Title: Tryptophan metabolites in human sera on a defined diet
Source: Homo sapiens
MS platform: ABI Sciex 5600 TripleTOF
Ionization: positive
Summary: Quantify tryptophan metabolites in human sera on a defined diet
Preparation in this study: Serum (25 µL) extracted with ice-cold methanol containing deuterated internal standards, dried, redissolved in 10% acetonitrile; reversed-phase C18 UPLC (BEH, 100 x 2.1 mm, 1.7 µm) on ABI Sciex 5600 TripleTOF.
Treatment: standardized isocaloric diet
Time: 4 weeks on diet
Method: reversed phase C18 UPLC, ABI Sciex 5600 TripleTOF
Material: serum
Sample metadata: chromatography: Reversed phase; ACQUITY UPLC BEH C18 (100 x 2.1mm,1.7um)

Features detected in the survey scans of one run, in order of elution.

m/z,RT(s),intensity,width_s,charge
84.087,69,1.5e3,14,-
158.134,69,1.3e3,14,-
79.027,71,8.5e4,9,-
64.002,71,1.6e4,7,-
81.023,71,1.2e4,7,-
61.014,71,4.1e3,9,-
185.051,71,2.7e3,7,-
142.039,71,2.3e3,7,-
182.101,74,6.0e3,11,-
137.060,74,3.4e3,7,-
234.009,76,2.7e3,18,-
206.011,76,2.4e3,11,-
130.062,85,2.6e3,9,-
86.067,106,1.9e3,12,1
128.083,113,2.7e3,9,-
155.097,113,2.3e3,9,1
109.086,113,1.3e3,9,-
192.087,127,1.5e3,9,-
209.116,127,1.3e3,9,-
120.092,136,1.7e4,11,-
103.063,136,2.5e3,11,-
149.075,136,1.7e3,9,1
131.062,136,1.3e3,9,-
166.104,138,1.6e4,11,-
121.095,138,3.8e3,9,-
167.107,138,3.5e3,11,-
100.084,166,3.2e3,9,-
352.357,168,1.8e3,11,-
89.947,168,1.3e3,18,-
87.087,170,2.0e3,9,-
200.167,173,1.6e3,9,-
188.091,182,3.1e4,7,-
205.120,182,1.8e4,7,-
189.095,182,1.1e4,7,1
146.075,182,5.4e3,7,-
159.108,182,3.0e3,7,1
118.076,182,1.7e3,7,-
176.092,193,2.5e3,14,-
246.199,196,2.4e3,14,-
130.979,200,2.2e3,99,-
185.148,203,5.9e3,7,-
352.356,205,1.4e3,18,1
227.115,246,4.7e3,9,-
169.104,246,4.4e3,9,1
151.091,246,3.2e3,11,-
123.092,246,2.9e3,11,1
187.117,246,1.8e3,9,-
156.118,260,1.5e3,7,-
117.945,267,1.2e3,69,-
158.978,269,3.3e3,55,-
142.137,272,1.5e3,11,-
160.149,272,1.3e3,9,-
217.132,288,4.8e3,11,-
257.130,288,2.8e3,11,1
185.149,290,1.4e3,7,-
265.149,295,5.1e3,7,-
287.135,297,1.5e3,7,-
209.101,299,1.9e3,9,-
187.116,306,3.2e3,9,-
227.114,306,2.7e3,9,-
195.103,311,6.5e3,7,1
209.102,324,3.3e3,14,1
227.153,334,1.3e4,9,-
285.164,334,1.0e4,9,-
316.097,334,4.8e3,7,-
245.165,334,4.6e3,14,-
169.103,334,2.3e3,14,-
170.135,336,6.1e4,7,1
210.133,336,3.2e4,7,-
152.122,336,1.5e4,7,-
142.137,336,1.5e4,7,-
153.107,336,1.1e4,7,-
135.094,336,6.3e3,7,-
289.193,336,4.6e3,7,-
124.124,336,4.5e3,7,-
107.095,336,3.2e3,7,-
97.109,336,1.3e3,14,-
194.136,364,1.0e4,9,1
212.149,364,1.3e3,9,-
199.166,368,7.1e4,7,1
172.151,368,3.7e4,9,1
155.122,368,1.3e4,14,1
109.111,368,8.1e3,11,1
201.134,370,3.5e3,9,-
286.236,377,2.5e3,14,-
310.214,384,1.3e3,7,-
197.140,387,1.5e3,9,-
206.105,387,1.4e3,7,-
241.133,393,6.5e3,16,-
303.211,396,4.5e3,7,-
299.182,405,6.9e3,11,1
153.039,405,1.7e3,9,1
173.099,405,1.5e3,9,-
184.153,414,4.6e3,7,-
224.151,414,2.7e3,7,-
132.057,435,1.6e3,9,-
301.155,437,1.3e3,14,-
171.120,446,9.3e3,9,-
125.108,446,6.8e3,9,-
211.118,446,6.7e3,9,-
273.202,446,2.8e3,7,-
169.104,446,1.9e3,11,-
195.121,446,1.6e3,9,-
255.150,451,2.5e4,14,1
215.152,451,2.0e4,11,-
186.169,451,5.7e3,16,1
233.165,451,4.6e3,9,-
129.066,451,2.8e3,7,-
197.139,451,1.3e3,11,-
101.068,451,1.2e3,9,-
68.017,451,1.2e3,21,-
208.154,456,3.9e3,14,1
169.140,456,1.9e3,14,1
273.202,460,6.4e4,9,-
344.134,460,1.1e4,16,-
169.104,460,2.5e3,14,-
259.184,469,1.5e3,7,-
341.286,472,4.6e3,9,-
224.150,472,1.2e3,7,-
139.125,474,1.2e3,9,-
333.185,479,1.2e4,7,-
96.969,481,3.0e3,25,-
367.185,483,9.6e3,7,-
112.966,483,1.7e3,25,-
195.120,485,1.3e3,7,-
198.170,490,1.2e4,9,-
238.168,490,6.6e3,9,-
237.137,495,1.4e3,7,-
197.138,495,1.2e3,9,-
299.175,499,1.2e3,9,-
139.125,502,2.1e3,9,-
325.289,506,1.6e3,9,1
333.185,508,3.0e3,7,-
233.012,518,1.5e3,9,-
130.078,518,1.2e3,7,-
229.169,520,1.5e5,9,1
269.167,520,9.2e4,9,1
247.183,520,1.1e4,9,1
300.102,520,9.4e3,7,-
171.120,520,8.9e3,7,1
125.108,520,3.5e3,9,-
285.139,520,2.1e3,18,-
211.156,520,1.9e3,16,-
303.110,520,1.8e3,7,-
228.449,520,1.4e3,14,-
355.303,520,1.4e3,9,-
97.109,520,1.3e3,7,-
234.173,522,1.5e3,7,-
212.187,522,1.4e3,9,-
227.201,525,4.2e4,7,-
249.186,525,2.2e4,7,-
200.186,525,8.1e3,7,-
210.172,525,5.5e3,7,-
183.157,525,1.2e3,9,-
185.137,527,1.9e3,9,-
225.138,527,1.3e3,14,-
139.125,527,1.2e3,9,-
229.169,529,1.0e5,7,1
269.167,529,8.5e4,7,1
300.102,529,1.1e4,7,-
171.120,529,7.5e3,7,-
247.183,529,7.5e3,7,-
125.108,529,3.4e3,7,-
341.135,529,1.3e3,7,-
291.153,529,1.3e3,7,-
292.223,534,3.8e3,16,-
270.238,534,2.3e3,7,-
252.225,534,1.6e3,9,-
314.271,536,1.7e3,7,1
200.187,543,9.0e3,11,1
222.172,543,8.9e3,11,1
183.158,543,4.3e3,11,1
165.145,543,1.4e3,11,-
212.188,561,3.3e4,9,1
252.186,561,1.6e4,9,-
230.201,561,1.2e4,9,1
184.189,561,3.0e3,11,-
295.187,561,1.9e3,11,-
223.119,566,9.2e3,7,1
201.134,566,3.1e3,7,-
96.969,570,2.8e3,67,1
158.978,570,2.4e3,69,1
369.320,573,3.0e3,9,-
292.224,573,1.4e3,14,1
283.185,580,6.3e3,9,1
243.187,580,5.4e3,7,-
261.200,582,2.5e3,9,-
327.217,584,8.3e3,7,-
287.219,584,6.4e3,9,-
347.273,589,1.2e4,7,1
325.288,589,1.0e4,7,1
243.187,593,1.2e4,7,1
327.218,593,1.1e4,9,1
283.185,593,8.2e3,7,-
287.219,593,7.9e3,9,1
241.218,598,4.3e4,7,-
263.204,598,2.5e4,7,-
214.204,598,9.7e3,7,-
224.190,598,6.7e3,7,-
285.251,598,3.3e3,9,-
